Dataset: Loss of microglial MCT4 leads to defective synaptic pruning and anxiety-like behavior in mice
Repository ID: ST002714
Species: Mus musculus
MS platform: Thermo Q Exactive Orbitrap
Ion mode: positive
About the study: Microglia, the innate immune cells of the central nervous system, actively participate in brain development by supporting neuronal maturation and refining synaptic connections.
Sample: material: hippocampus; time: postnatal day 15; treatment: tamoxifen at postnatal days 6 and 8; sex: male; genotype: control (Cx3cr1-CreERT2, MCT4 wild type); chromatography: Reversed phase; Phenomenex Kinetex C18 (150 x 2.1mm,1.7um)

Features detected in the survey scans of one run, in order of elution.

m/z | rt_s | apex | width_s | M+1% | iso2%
340.358 | 216 | 2.3e3 | 3 | - | -
74.071 | 217 | 3.5e4 | 2 | - | -
366.373 | 217 | 4.3e3 | 3 | - | -
69.045 | 218 | 1.8e5 | 2 | - | -
402.346 | 218 | 2.9e3 | 3 | - | -
84.057 | 219 | 1.2e4 | 5 | - | -
69.045 | 220 | 2.4e5 | 4 | - | -
104.107 | 220 | 1.1e5 | 2 | - | -
84.044 | 220 | 7.2e4 | 5 | - | -
80.948 | 220 | 6.0e4 | 12 | - | -
86.097 | 220 | 3.4e4 | 3 | - | -
122.925 | 220 | 3.3e4 | 3 | - | -
79.990 | 220 | 2.9e4 | 3 | - | -
274.873 | 220 | 1.1e4 | 8 | - | -
258.900 | 220 | 9.4e3 | 7 | - | -
89.393 | 220 | 4.3e3 | 4 | - | -
124.923 | 220 | 4.1e3 | 9 | - | -
426.822 | 220 | 4.1e3 | 8 | - | -
820.583 | 220 | 4.0e3 | 4 | - | -
89.617 | 220 | 3.3e3 | 7 | - | -
125.084 | 220 | 2.8e3 | 6 | - | -
805.053 | 220 | 2.6e3 | 3 | - | -
228.232 | 220 | 2.4e3 | 10 | - | -
226.159 | 220 | 2.3e3 | 8 | - | -
88.060 | 220 | 2.1e3 | 8 | - | -
153.139 | 220 | 2.3e5 | 11 | - | -
81.045 | 220 | 1.0e5 | 2 | - | -
85.040 | 220 | 7.1e4 | 2 | - | -
100.063 | 220 | 7.0e4 | 2 | - | -
140.082 | 220 | 5.6e4 | 2 | - | -
110.020 | 220 | 4.0e4 | 6 | - | -
99.055 | 220 | 3.7e4 | 2 | - | -
74.071 | 220 | 3.4e4 | 2 | - | -
179.093 | 220 | 2.6e4 | 2 | - | -
71.061 | 220 | 1.2e4 | 2 | - | -
138.066 | 220 | 8.6e3 | 2 | - | -
98.071 | 220 | 8.4e3 | 2 | - | -
359.241 | 220 | 7.2e3 | 17 | - | -
152.022 | 220 | 6.2e3 | 3 | - | -
816.552 | 220 | 5.3e3 | 8 | - | -
117.066 | 220 | 5.1e3 | 4 | - | -
148.087 | 220 | 5.1e3 | 3 | - | -
778.574 | 220 | 4.8e3 | 4 | - | -
120.056 | 220 | 4.6e3 | 2 | - | -
75.055 | 220 | 4.3e3 | 7 | - | -
90.065 | 220 | 4.2e3 | 13 | - | -
354.286 | 220 | 3.5e3 | 8 | - | -
112.087 | 220 | 2.7e3 | 6 | - | -
428.374 | 220 | 2.4e3 | 7 | - | -
69.045 | 221 | 1.6e5 | 4 | - | -
110.522 | 222 | 4.6e3 | 4 | - | -
170.089 | 222 | 2.7e3 | 5 | - | -
759.070 | 222 | 2.5e3 | 5 | - | -
69.045 | 223 | 2.2e5 | 4 | - | -
84.911 | 223 | 3.2e3 | 6 | - | -
244.264 | 223 | 2.6e3 | 12 | - | -
338.342 | 223 | 4.1e4 | 3 | 23 | -
821.084 | 223 | 2.6e3 | 7 | - | -
101.068 | 223 | 2.2e3 | 5 | - | -
74.071 | 224 | 2.9e4 | 4 | - | -
726.536 | 224 | 4.3e3 | 7 | - | -
772.580 | 224 | 4.2e3 | 11 | - | -
89.393 | 224 | 3.8e3 | 3 | - | -
89.617 | 224 | 3.8e3 | 2 | - | -
832.075 | 224 | 2.4e3 | 5 | - | -
87.398 | 224 | 2.2e3 | 16 | - | -
90.977 | 225 | 1.8e5 | 4 | - | -
751.547 | 226 | 1.3e4 | 4 | - | -
772.526 | 226 | 1.2e4 | 5 | - | -
807.068 | 226 | 1.1e4 | 2 | 74 | -
796.584 | 226 | 1.0e4 | 8 | 50 | -
796.077 | 226 | 6.4e3 | 2 | - | -
771.577 | 226 | 6.3e3 | 5 | 97 | -
819.572 | 226 | 5.2e3 | 4 | - | -
753.561 | 226 | 5.2e3 | 7 | - | -
140.011 | 226 | 5.1e3 | 4 | - | -
747.514 | 226 | 4.7e3 | 3 | - | -
817.557 | 226 | 4.3e3 | 5 | 91 | -
754.537 | 226 | 4.2e3 | 3 | - | -
784.074 | 226 | 4.2e3 | 3 | - | -
150.128 | 226 | 2.0e5 | 1 | - | -
154.990 | 226 | 6.2e4 | 1 | - | -
792.554 | 226 | 5.2e4 | 5 | 74 | -
724.528 | 226 | 3.3e4 | 5 | - | -
80.948 | 227 | 3.9e5 | 1 | - | -
804.552 | 227 | 3.2e5 | 2 | - | -
808.585 | 227 | 3.1e5 | 3 | 44 | -
810.600 | 227 | 2.8e5 | 5 | - | -
806.570 | 227 | 2.3e5 | 3 | - | -
400.342 | 227 | 1.7e5 | 2 | - | -
832.583 | 227 | 1.5e5 | 2 | - | -
786.602 | 227 | 1.3e5 | 1 | - | -
828.552 | 227 | 1.1e5 | 1 | - | -
830.567 | 227 | 1.1e5 | 2 | - | -
756.552 | 227 | 8.8e4 | 1 | - | -
788.616 | 227 | 8.0e4 | 2 | - | -
224.988 | 227 | 7.7e4 | 1 | - | -
81.520 | 227 | 6.9e5 | 1 | - | -
104.107 | 227 | 6.1e5 | 2 | - | -
132.003 | 227 | 5.9e5 | 1 | - | -
194.118 | 227 | 2.6e5 | 1 | - | -
108.081 | 227 | 2.0e5 | 1 | - | -
97.076 | 227 | 1.9e5 | 1 | - | -
118.086 | 227 | 1.7e5 | 1 | - | -
88.076 | 227 | 1.6e5 | 1 | - | -
354.932 | 227 | 1.4e5 | 1 | - | -
230.248 | 227 | 1.1e5 | 1 | - | -
127.087 | 227 | 8.4e4 | 1 | - | -
130.035 | 227 | 7.5e5 | 2 | - | -
86.097 | 227 | 5.5e5 | 2 | - | -
204.020 | 227 | 5.4e5 | 2 | - | -
223.015 | 227 | 3.3e5 | 2 | - | -
165.114 | 227 | 1.7e5 | 1 | - | -
88.112 | 227 | 8.5e4 | 1 | - | -
112.967 | 228 | 4.7e5 | 3 | - | -
286.892 | 228 | 4.2e5 | 2 | - | -
219.033 | 228 | 3.7e5 | 2 | - | -
339.904 | 228 | 2.7e5 | 3 | - | -
132.032 | 228 | 7.1e5 | 3 | - | -
190.957 | 228 | 6.8e5 | 2 | - | -
310.162 | 228 | 6.4e5 | 5 | 36 | -
474.845 | 228 | 6.2e5 | 2 | - | -
419.750 | 228 | 6.0e5 | 3 | - | -
433.265 | 228 | 5.8e5 | 3 | - | -
315.941 | 228 | 5.7e5 | 2 | - | -
305.899 | 228 | 5.7e5 | 2 | - | -
119.523 | 228 | 5.6e5 | 3 | - | -
94.545 | 228 | 5.2e5 | 6 | - | -
134.530 | 228 | 5.0e5 | 3 | - | -
505.748 | 228 | 4.8e5 | 2 | - | -
188.979 | 228 | 4.5e5 | 3 | - | -
167.982 | 228 | 4.4e5 | 3 | - | -
117.028 | 228 | 4.2e5 | 3 | - | -
142.959 | 228 | 4.1e5 | 2 | - | -
95.973 | 228 | 4.0e5 | 4 | - | -
84.959 | 228 | 4.0e5 | 2 | - | -
406.758 | 228 | 3.7e5 | 2 | 65 | -
134.032 | 228 | 3.4e5 | 2 | - | -
189.489 | 228 | 3.4e5 | 3 | - | -
298.274 | 228 | 3.2e5 | 2 | - | -
206.014 | 228 | 3.2e5 | 2 | - | -
195.513 | 228 | 3.1e5 | 2 | - | -
73.532 | 228 | 3.1e5 | 3 | - | -
496.340 | 228 | 3.0e5 | 5 | - | -
311.946 | 228 | 2.8e5 | 2 | - | -
157.994 | 228 | 2.7e5 | 5 | - | -
151.131 | 228 | 2.5e5 | 2 | - | -
195.025 | 228 | 2.3e5 | 2 | - | -
164.991 | 228 | 2.3e5 | 2 | - | -
148.112 | 228 | 2.3e5 | 2 | - | -
95.060 | 228 | 2.3e5 | 3 | - | -
503.712 | 228 | 2.3e5 | 2 | - | -
811.603 | 228 | 1.5e5 | 4 | - | -
405.824 | 228 | 5.4e5 | 2 | - | -
230.889 | 228 | 5.3e5 | 2 | - | -
415.261 | 228 | 4.6e5 | 2 | 75 | -
185.007 | 228 | 4.3e5 | 3 | - | -
126.956 | 228 | 4.0e5 | 2 | - | -
176.144 | 228 | 3.9e5 | 3 | - | -
89.002 | 228 | 3.4e5 | 2 | - | -
341.924 | 228 | 3.4e5 | 6 | - | -
478.329 | 228 | 3.2e5 | 2 | - | -
563.777 | 228 | 2.4e5 | 3 | - | -
197.001 | 228 | 2.1e5 | 4 | - | -
145.980 | 228 | 2.0e5 | 4 | - | -
169.006 | 228 | 7.1e5 | 2 | - | -
310.947 | 228 | 7.1e5 | 2 | - | -
480.721 | 228 | 7.0e5 | 2 | 65 | -
296.146 | 228 | 6.5e5 | 3 | 32 | -
431.250 | 228 | 6.3e5 | 1 | - | -
183.982 | 228 | 6.1e5 | 2 | - | -
175.501 | 228 | 6.0e5 | 2 | - | -
234.459 | 228 | 6.0e5 | 2 | - | -
116.015 | 228 | 5.3e5 | 1 | - | -
123.545 | 228 | 5.2e5 | 3 | - | -
162.472 | 228 | 5.1e5 | 2 | - | -
114.558 | 228 | 5.1e5 | 3 | - | -
290.887 | 228 | 5.0e5 | 2 | - | -
313.929 | 228 | 5.0e5 | 2 | - | -
127.967 | 228 | 4.7e5 | 3 | - | -
190.979 | 228 | 4.6e5 | 6 | - | -
142.984 | 228 | 3.7e5 | 2 | - | -
424.777 | 228 | 3.7e5 | 3 | - | -
83.517 | 228 | 3.6e5 | 2 | - | -
421.771 | 228 | 3.6e5 | 2 | - | -
104.532 | 228 | 3.2e5 | 3 | - | -
69.994 | 228 | 3.1e5 | 4 | - | -
142.991 | 228 | 3.1e5 | 3 | - | -
211.010 | 228 | 3.1e5 | 2 | - | -
211.004 | 228 | 3.0e5 | 3 | - | -
166.487 | 228 | 2.9e5 | 2 | - | -
172.976 | 228 | 2.8e5 | 4 | - | -
133.973 | 228 | 2.7e5 | 2 | - | -
493.248 | 228 | 2.6e5 | 2 | - | -
100.932 | 228 | 2.5e5 | 2 | - | -
324.924 | 228 | 2.4e5 | 2 | - | -
505.729 | 228 | 2.3e5 | 2 | - | -
290.609 | 228 | 2.2e5 | 4 | - | -
284.925 | 228 | 2.2e5 | 2 | - | -
148.061 | 228 | 2.1e5 | 5 | - | -
